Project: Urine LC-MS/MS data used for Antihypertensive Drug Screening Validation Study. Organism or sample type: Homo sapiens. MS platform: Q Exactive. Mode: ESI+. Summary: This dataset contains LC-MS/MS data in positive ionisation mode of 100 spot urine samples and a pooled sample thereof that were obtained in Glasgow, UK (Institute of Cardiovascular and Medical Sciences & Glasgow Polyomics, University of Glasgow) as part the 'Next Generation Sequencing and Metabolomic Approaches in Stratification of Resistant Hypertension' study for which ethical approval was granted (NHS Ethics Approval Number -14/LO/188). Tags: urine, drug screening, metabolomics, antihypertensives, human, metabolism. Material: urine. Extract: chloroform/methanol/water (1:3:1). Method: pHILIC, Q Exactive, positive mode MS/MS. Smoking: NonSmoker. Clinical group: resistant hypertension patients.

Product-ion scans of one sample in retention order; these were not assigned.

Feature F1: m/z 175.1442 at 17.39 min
strong (>30%): 70.0650 72.0810 116.0710
medium (5-30%): 60.0809 175.1450 84.0810 158.1172
weak (<5%): 87.0433

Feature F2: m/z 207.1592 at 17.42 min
strong (>30%): 89.0595 57.0700
medium (5-30%): 151.0976 101.0964 133.0858 55.0546 83.0858 179.1202 181.1912
weak (<5%): 50.9803

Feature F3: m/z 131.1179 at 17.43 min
strong (>30%): 72.0810 114.0911 87.0919
medium (5-30%): 70.0650 131.1173 72.0444 62.9293 107.9505
weak (<5%): 88.0753 60.0447

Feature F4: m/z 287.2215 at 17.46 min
strong (>30%): 69.0700 111.1164
medium (5-30%): 55.0543
weak (<5%): 126.8484 53.0023 73.0904 53.0389 71.0492

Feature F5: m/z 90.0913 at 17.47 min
strong (>30%): 72.0806 90.0914
medium (5-30%): 73.0839 70.0649
weak (<5%): 55.0543

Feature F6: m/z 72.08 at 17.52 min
strong (>30%): 72.0810
medium (5-30%): 55.0547 57.0574
weak (<5%): 56.0498

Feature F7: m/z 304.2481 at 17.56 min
strong (>30%): 111.1164 69.0700
medium (5-30%): 199.1685 55.0544
weak (<5%): 53.0023

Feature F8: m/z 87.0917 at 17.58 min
strong (>30%): 70.0650
medium (5-30%): 87.0920 53.0390 58.0656

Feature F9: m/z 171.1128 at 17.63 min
strong (>30%): 125.1075 171.1132
medium (5-30%): 72.0443 111.0917 89.0707 108.0804 57.0578
weak (<5%): 84.0809 55.0547 83.0858 72.0810 70.0649 154.0867

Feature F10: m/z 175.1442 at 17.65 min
strong (>30%): 70.0650 116.0710
medium (5-30%): 60.0812 72.0810 175.1451
weak (<5%): 84.0810

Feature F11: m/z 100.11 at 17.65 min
strong (>30%): 100.1125 55.0545 72.0804
medium (5-30%): 83.0851

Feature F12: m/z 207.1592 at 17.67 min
strong (>30%): 89.0597 57.0700
medium (5-30%): 55.0547 133.0859 151.0960 82.0716 124.9990 114.1316

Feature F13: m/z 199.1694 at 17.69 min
strong (>30%): 69.0700 111.1164
medium (5-30%): 55.0545 53.0028 83.0851
weak (<5%): 57.0700

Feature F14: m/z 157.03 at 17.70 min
strong (>30%): 56.9651
medium (5-30%): 113.1080 70.0649 111.0753
weak (<5%): 116.0011 147.1056 96.0809 72.0810

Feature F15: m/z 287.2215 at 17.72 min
strong (>30%): 111.1165 69.0700
medium (5-30%): 55.0547 53.0026
weak (<5%): 104.0570

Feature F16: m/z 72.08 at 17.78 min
strong (>30%): 72.0810
medium (5-30%): 55.0547 57.0578
weak (<5%): 56.0497 53.0389

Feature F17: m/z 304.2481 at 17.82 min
strong (>30%): 111.1164 69.0700
medium (5-30%): 199.1685 55.0544
weak (<5%): 53.0024

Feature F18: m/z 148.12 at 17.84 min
strong (>30%): 85.0843 84.0811
medium (5-30%): 131.0903 64.9274 123.9649 62.9819

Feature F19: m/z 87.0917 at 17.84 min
strong (>30%): 70.0650
medium (5-30%): 87.0919 53.0390 58.0656

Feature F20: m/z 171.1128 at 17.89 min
strong (>30%): 125.1075 171.1133
medium (5-30%): 72.0445 84.0810 111.0920 89.0707 108.0805 57.0578
weak (<5%): 70.0655 130.0868 72.0810

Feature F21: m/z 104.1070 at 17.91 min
strong (>30%): 104.1074 60.0811
medium (5-30%): 58.0656

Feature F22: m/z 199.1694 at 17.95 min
strong (>30%): 69.0700 111.1164
medium (5-30%): 55.0547 53.0024

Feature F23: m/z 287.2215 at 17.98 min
strong (>30%): 111.1164 69.0700
medium (5-30%): 55.0543 53.0023
weak (<5%): 80.9527 162.9471

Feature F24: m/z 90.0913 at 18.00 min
strong (>30%): 72.0810 90.0912
medium (5-30%): 73.0839 70.0650
weak (<5%): 55.0546

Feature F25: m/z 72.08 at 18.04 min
strong (>30%): 72.0810
medium (5-30%): 55.0547 57.0574
weak (<5%): 56.0497

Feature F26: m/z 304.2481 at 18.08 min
strong (>30%): 111.1164 69.0699
medium (5-30%): 199.1690 55.0547
weak (<5%): 53.0026

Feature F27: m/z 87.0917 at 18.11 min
strong (>30%): 70.0650
medium (5-30%): 87.0918 53.0390 58.0652

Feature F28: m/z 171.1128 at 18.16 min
strong (>30%): 125.1077 171.1134
medium (5-30%): 72.0446 89.0706 111.0920 108.0805 57.0574 84.0810
weak (<5%): 55.0547 154.0868 72.0805

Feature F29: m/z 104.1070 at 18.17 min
strong (>30%): 104.1074 60.0811
medium (5-30%): 58.0656
weak (<5%): 57.0202

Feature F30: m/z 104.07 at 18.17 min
strong (>30%): 60.0810 58.0653
medium (5-30%): 104.0701
weak (<5%): 59.0734 64.0764

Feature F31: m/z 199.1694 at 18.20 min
strong (>30%): 69.0700 111.1163
medium (5-30%): 55.0547 53.0026
weak (<5%): 83.0851

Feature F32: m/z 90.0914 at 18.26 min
strong (>30%): 72.0811 90.0913
medium (5-30%): 73.0839 70.0649 55.0546
weak (<5%): 57.0573

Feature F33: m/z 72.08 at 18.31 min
strong (>30%): 72.0810
medium (5-30%): 55.0547 57.0577
weak (<5%): 56.0497 53.0392

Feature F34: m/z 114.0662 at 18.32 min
strong (>30%): 114.0656
medium (5-30%): 86.0711
weak (<5%): 86.0596 72.0444

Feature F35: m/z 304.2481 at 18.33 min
strong (>30%): 111.1164 69.0700
medium (5-30%): 199.1684 55.0547 53.0028

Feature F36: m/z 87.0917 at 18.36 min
strong (>30%): 70.0650
medium (5-30%): 87.0919 53.0390 58.0656

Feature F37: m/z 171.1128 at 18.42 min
strong (>30%): 125.1076 171.1133
medium (5-30%): 72.0444 108.0805 111.0920 89.0707 57.0578 84.0810 55.0547
weak (<5%): 70.0649 72.0810 154.0867 83.0851

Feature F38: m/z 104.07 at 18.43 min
strong (>30%): 60.0811 58.0656 74.0964
medium (5-30%): 86.0604 104.0711

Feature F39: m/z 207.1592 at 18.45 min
strong (>30%): 89.0597
medium (5-30%): 57.0700 101.0964 133.0859 55.0547 120.0141 69.9133

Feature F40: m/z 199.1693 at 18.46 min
strong (>30%): 69.0700 111.1164
medium (5-30%): 55.0544 53.0027
